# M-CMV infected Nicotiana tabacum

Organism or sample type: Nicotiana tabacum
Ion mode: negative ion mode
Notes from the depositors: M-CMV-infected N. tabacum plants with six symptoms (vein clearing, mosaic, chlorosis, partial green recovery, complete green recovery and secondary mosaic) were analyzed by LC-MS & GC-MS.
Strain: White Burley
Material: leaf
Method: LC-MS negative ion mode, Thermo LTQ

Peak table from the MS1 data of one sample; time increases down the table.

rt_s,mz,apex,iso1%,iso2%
370,440.3,1.1e3,-,-
370,945.5,1.1e3,-,-
371,931.2,2.8e3,83,-
371,803.7,2.5e3,-,-
371,547.6,2.0e3,-,-
371,339.1,1.9e3,-,-
371,640.2,1.7e3,-,-
371,902.6,1.4e3,-,-
371,590.9,1.0e3,-,-
371,734.8,9.3e2,-,-
371,680.4,5.2e3,-,-
371,593.8,4.7e3,-,-
371,653.8,2.9e3,-,-
371,657.6,2.2e3,-,-
371,389.0,2.2e3,-,-
371,677.9,2.1e3,-,-
371,508.1,2.1e3,-,-
371,625.0,2.0e3,-,-
371,553.5,2.0e3,-,-
371,463.6,1.8e3,-,-
371,777.7,1.8e3,-,-
371,706.8,1.5e3,-,-
371,307.5,1.0e3,-,-
371,728.7,9.0e2,-,-
371,953.7,7.9e2,-,-
371,907.4,7.7e2,-,-
372,280.4,5.6e3,-,-
372,835.8,3.5e3,-,-
372,883.9,2.0e3,-,-
372,715.7,1.8e3,-,-
372,703.7,1.3e3,-,-
372,681.6,5.5e3,-,-
372,353.1,4.9e3,-,-
372,633.8,4.3e3,-,-
372,683.2,3.6e3,-,-
372,355.9,3.2e3,-,-
372,789.0,3.1e3,-,-
372,943.8,2.5e3,-,-
372,100.1,2.1e3,-,-
372,805.0,2.0e3,-,-
